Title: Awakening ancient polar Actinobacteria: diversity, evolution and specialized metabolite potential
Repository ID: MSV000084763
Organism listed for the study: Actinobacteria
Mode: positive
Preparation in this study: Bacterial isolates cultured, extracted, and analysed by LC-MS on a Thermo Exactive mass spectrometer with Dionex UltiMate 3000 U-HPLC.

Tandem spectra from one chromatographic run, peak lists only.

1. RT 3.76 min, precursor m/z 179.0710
57.0700 4
89.9317 4
107.9928 3
143.8795 3
155.1394 3
156.0545 43
158.9960 6
165.0598 100
165.8328 3
170.9986 3
177.0075 9

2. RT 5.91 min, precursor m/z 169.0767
50.8970 6
54.0460 7
74.8774 6
81.0233 6
84.9599 23
89.9312 9
125.9050 6
136.8489 6
139.8839 7
143.8717 6
154.8181 5
159.0280 8
166.8136 6
169.0760 100

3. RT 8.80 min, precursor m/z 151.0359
51.9207 5
54.9193 5
66.9432 5
80.8957 5
95.1042 6
100.0243 7
110.0088 8
119.9092 5
122.0814 34
124.1670 6
125.9122 6
128.0194 100
146.0300 32
151.0353 14

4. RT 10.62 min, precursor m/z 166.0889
84.9600 100
102.9707 5
125.9866 41
143.9972 38
162.0079 6

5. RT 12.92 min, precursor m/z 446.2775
119.8426 5
126.8907 5
126.9542 6
136.0624 100
140.1811 6
250.0079 7
252.1772 6
275.2009 17
284.0668 20
293.2117 11
389.7615 7
389.8000 10
418.6954 8
430.6640 6

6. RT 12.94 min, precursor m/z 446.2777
116.8724 4
136.0625 100
143.1192 3
160.9695 4
185.1449 4
202.7904 3
252.3156 5
275.2015 14
284.0670 15
293.2110 10
317.1922 4
335.2001 5
389.7404 7
418.7094 5

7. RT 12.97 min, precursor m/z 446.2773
136.0624 100
143.8940 4
169.0645 4
228.7610 5
229.1954 4
268.0860 4
275.2012 18
284.0671 18
288.9050 4
293.2127 8
332.8668 4
373.9200 5
389.7225 5
389.7407 10

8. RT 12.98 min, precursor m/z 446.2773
136.0624 100
257.3040 5
275.2015 15
284.0666 13
293.2119 7
294.2133 4
316.9432 4
330.1813 5
348.8028 4
359.6768 4
389.7707 10
389.7999 4
418.7177 6
428.1544 4

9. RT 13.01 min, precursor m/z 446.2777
125.9229 7
136.0624 100
146.8345 6
202.2375 6
204.0941 5
228.7572 7
250.0252 6
257.2499 5
257.3210 7
275.2010 20
284.0672 19
284.9826 7
389.7649 14
418.7278 12

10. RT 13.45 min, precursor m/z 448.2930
136.0625 100
146.8712 4
180.9486 4
228.7345 4
277.2171 23
278.2169 4
284.0667 15
295.2280 12
388.7695 4
389.7403 7
396.6663 5
418.6918 6
420.1642 4
444.8462 4

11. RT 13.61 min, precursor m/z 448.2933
111.1103 3
136.0625 100
137.0664 3
225.1808 3
249.2219 4
257.2779 3
257.3115 4
277.2174 26
284.0663 12
295.2276 27
364.3534 4
373.4594 5
389.7669 7
396.2550 3

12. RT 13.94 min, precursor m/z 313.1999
200.1651 13
271.1524 100
272.1557 12
277.2180 5
284.0663 8

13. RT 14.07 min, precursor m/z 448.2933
136.0624 100
141.0037 5
277.2168 32
284.0669 20
287.0579 5
292.1240 5
295.1248 6
295.2276 31
311.3018 5
339.8979 5
389.7563 7
389.7827 12
412.2693 11
445.9388 5

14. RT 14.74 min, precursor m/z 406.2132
118.0286 5
174.1270 14
178.7972 5
213.1384 16
252.3176 7
275.1385 100
276.1418 6
278.1718 6
284.0650 18
290.1173 21
307.1435 31
335.1698 7
358.9851 5
389.7767 15

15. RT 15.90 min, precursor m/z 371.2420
119.8950 4
125.9095 4
202.2284 4
214.2255 4
224.7503 4
249.9965 4
268.8374 3
284.0670 12
285.8749 4
329.1940 100
330.1969 15
348.1328 4

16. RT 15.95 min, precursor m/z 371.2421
249.9905 3
284.0672 12
329.1941 100
330.1977 13

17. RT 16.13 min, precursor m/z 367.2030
125.9034 3
174.1282 52
175.1310 5
222.1293 5
268.1339 100
269.1374 10
284.0670 10
321.1982 4

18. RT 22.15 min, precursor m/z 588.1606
215.0187 6
257.2256 6
283.1882 7
284.0674 21
303.2903 6
330.7937 7
382.6651 7
389.7970 16
430.1374 6
467.0843 100
525.1832 6
530.2524 6
581.5288 6
586.2648 7

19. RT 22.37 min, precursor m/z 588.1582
171.9531 6
249.1228 8
257.2899 7
257.3207 9
284.0659 23
346.9539 6
389.7989 19
418.6937 9
467.0840 100
472.6629 10
483.4882 7
485.2182 8
488.4535 7
536.9497 7

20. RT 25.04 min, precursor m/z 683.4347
252.2796 7
267.2372 6
284.0667 21
389.7663 14
389.7945 9
435.2202 8
448.4966 7
472.6944 8
546.4885 7
557.2978 10
597.3248 100
598.3287 29
645.8348 12
662.2318 8

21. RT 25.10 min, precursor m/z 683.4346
252.2912 8
257.3176 8
284.0668 23
331.1748 9
389.7999 10
408.1693 7
418.7156 8
419.2246 14
435.2227 10
448.5213 8
557.2927 19
597.3255 100
598.3289 34
645.8674 12

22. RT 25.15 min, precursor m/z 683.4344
257.2891 10
284.0668 24
331.1742 9
389.8047 13
418.7056 9
419.2249 17
435.2226 14
448.5205 10
472.6744 10
557.2943 21
583.9562 9
597.3253 100
598.3281 28
645.8624 17

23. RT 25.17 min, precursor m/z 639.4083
257.2823 7
257.3196 7
284.0670 17
287.1468 8
335.1776 6
375.2004 16
389.7766 15
448.5381 6
472.6513 9
513.2674 13
553.2993 100
554.3043 24
584.0245 8
617.3328 6

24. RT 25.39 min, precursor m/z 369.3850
94.9046 4
101.0172 3
107.0519 3
126.8910 4
178.9687 3
194.0853 3
250.0232 4
284.0664 12
297.0492 3
324.3268 100
325.3302 17
335.2125 4

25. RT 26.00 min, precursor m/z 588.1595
166.1776 6
252.2819 10
257.2818 8
284.0665 22
340.8813 6
389.7826 16
397.0884 6
400.3777 6
448.4976 10
465.2217 7
467.0846 100
472.6975 10
538.7329 7
553.2921 6

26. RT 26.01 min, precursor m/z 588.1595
257.3141 7
284.0668 19
313.9449 5
335.2266 6
389.7723 8
415.7702 5
418.7448 8
420.3041 6
448.5127 9
467.0845 100
468.0872 12
472.7251 8
521.3970 6
537.8522 5

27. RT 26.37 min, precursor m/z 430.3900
284.0662 5
311.2950 100
312.2987 18
389.7859 4

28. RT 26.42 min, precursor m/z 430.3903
284.0665 8
311.2952 100
312.2987 20
389.7767 4

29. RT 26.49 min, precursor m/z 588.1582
167.1281 7
168.9405 7
177.1158 6
183.1728 7
228.7444 9
284.0671 19
389.6927 8
389.7254 7
389.7758 9
389.8208 10
414.2050 7
467.0844 100
472.6744 9
585.9205 7

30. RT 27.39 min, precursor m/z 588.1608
242.1216 7
252.2608 7
257.2046 6
284.0666 24
297.1472 6
389.8080 15
413.0670 6
467.0841 100
467.1932 7
468.0881 7
468.8828 8
471.1584 7
491.7642 7
556.8802 7

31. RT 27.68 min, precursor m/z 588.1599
181.8085 5
243.8676 5
247.8272 5
284.0667 20
342.2092 5
389.8014 16
397.9108 5
417.1610 6
418.7071 7
448.4830 8
458.5554 5
464.7083 5
467.0848 100
512.3543 5

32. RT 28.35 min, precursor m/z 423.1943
133.0654 44
163.8315 5
174.2182 5
252.2769 5
277.2184 5
279.1750 100
280.1781 17
284.0663 20
301.1570 20
365.1948 25
385.2839 5
389.7897 14
417.7408 6
418.7049 8

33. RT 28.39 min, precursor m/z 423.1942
115.0478 6
133.0654 60
134.0687 7
143.8790 6
252.2963 7
257.3057 7
279.1750 100
280.1790 20
284.0666 20
301.1570 22
320.6588 6
389.8050 9
389.8255 12
389.8767 6

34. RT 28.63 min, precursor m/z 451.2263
284.0670 9
303.1364 100
304.1401 11
321.1467 4
389.8027 4
418.6807 4
448.4909 4

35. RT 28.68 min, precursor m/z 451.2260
136.8354 3
156.8684 3
240.1013 3
252.2812 4
257.2650 3
284.0672 10
303.1365 100
304.1398 14
351.4220 3
389.7567 5
418.7141 4
430.9774 3
448.4972 5

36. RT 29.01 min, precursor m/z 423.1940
112.1326 6
132.1169 6
205.2247 5
250.0211 9
263.7166 5
279.1747 32
280.1779 8
284.0666 23
301.1574 100
302.1608 9
318.7910 6
368.1994 6
389.7823 14
416.1673 5

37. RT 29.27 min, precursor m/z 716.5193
284.0667 13
294.3156 5
389.7762 11
418.6906 5
448.5098 5
466.8328 5
472.6641 6
528.7994 5
537.7947 5
575.5046 100
584.0427 5
645.8517 11
656.6609 5
711.4385 5

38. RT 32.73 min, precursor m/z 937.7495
284.0667 17
337.2358 27
389.8147 17
472.6709 7
639.4965 7
645.9513 9
653.4749 23
654.4809 10
655.4912 100
656.4941 34
657.5072 60
658.5114 23
809.3144 7
840.3979 6

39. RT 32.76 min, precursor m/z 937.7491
257.3177 7
284.0668 16
337.2353 27
389.7974 9
389.8266 11
639.4950 9
645.9713 13
653.4753 20
654.4787 14
655.4916 100
656.4943 37
657.5071 73
658.5093 21
809.3077 7

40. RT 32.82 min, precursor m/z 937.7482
284.0666 18
335.2162 9
337.2360 31
389.8089 12
418.7187 6
472.6942 8
639.4958 7
645.9387 10
653.4759 23
654.4783 12
655.4915 100
656.4941 38
657.5077 78
658.5110 24

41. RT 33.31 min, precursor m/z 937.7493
284.0670 18
335.2198 11
337.2352 38
389.8085 14
418.7015 7
448.5367 8
472.6725 9
645.8935 10
653.4731 10
654.4800 11
655.4913 100
656.4947 47
657.5068 98
658.5101 37

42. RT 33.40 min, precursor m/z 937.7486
284.0663 18
335.2188 10
337.2357 36
389.7904 14
418.7229 8
639.4998 10
645.9777 9
653.4746 27
654.4797 10
655.4915 100
656.4946 38
657.5072 83
658.5102 27
840.4549 9

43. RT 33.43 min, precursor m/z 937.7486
257.2935 5
284.0667 13
335.2185 10
337.2358 26
389.7931 12
581.5211 6
639.4946 12
653.4769 32
654.4761 16
655.4919 100
656.4954 33
657.5073 62
658.5104 25
809.3283 7

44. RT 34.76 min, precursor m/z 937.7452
284.0650 12
333.2022 9
335.2188 10
337.2341 27
389.8001 8
639.4932 13
646.0604 8
653.4736 31
654.4768 9
655.4891 100
656.4921 28
657.5043 65
658.5072 20
872.7587 5

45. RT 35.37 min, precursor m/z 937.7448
284.0655 12
335.2200 7
337.2355 35
389.7884 7
472.6526 5
639.4971 6
641.5074 5
646.0547 8
653.4760 5
654.4788 12
655.4909 100
656.4947 39
657.5067 87
658.5112 28

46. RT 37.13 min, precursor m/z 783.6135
284.0675 20
326.8740 8
373.4465 7
389.7935 18
418.6730 9
501.3561 100
502.3591 25
527.3770 9
540.7516 7
617.3215 10
625.5176 47
626.5197 19
645.9865 11
752.9841 7

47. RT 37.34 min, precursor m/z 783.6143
257.3093 9
284.0665 17
373.4623 8
389.7880 11
418.6914 7
472.6647 8
501.3561 100
502.3607 22
527.3735 10
603.5371 7
625.5188 41
626.5223 16
645.9858 11
715.5641 7

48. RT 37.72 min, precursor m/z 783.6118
284.0671 13
389.8445 11
418.6924 5
472.6626 5
501.3560 100
502.3597 26
516.1523 5
527.3718 9
573.1242 6
603.5366 9
625.5174 47
626.5225 19
645.7651 6
645.9789 10

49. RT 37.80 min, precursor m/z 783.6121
226.1200 6
284.0667 17
389.7942 13
418.7065 5
424.5195 5
430.8576 5
501.3559 100
502.3585 13
603.5313 9
625.5177 41
626.5197 16
646.0186 9
717.0425 5
778.6833 6

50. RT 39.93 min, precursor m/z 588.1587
168.0427 6
250.0347 7
257.1531 8
257.3013 6
284.0665 23
389.8071 8
389.8341 15
400.4452 7
442.3025 6
467.0825 100
468.0876 11
488.2575 6
501.3979 6
555.8300 6

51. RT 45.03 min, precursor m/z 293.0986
89.9194 4
125.9147 4
132.0656 32
141.9217 3
143.8798 3
149.0588 3
160.0604 100
237.1113 4
247.0922 9
250.0060 4
255.9713 3
257.3062 3
284.0655 11

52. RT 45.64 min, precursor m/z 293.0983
71.0168 3
89.9193 4
98.0385 3
132.0657 28
133.0698 4
160.0605 100
161.0641 6
237.1118 5
247.0922 9
248.8313 3
278.1553 3
284.0652 11
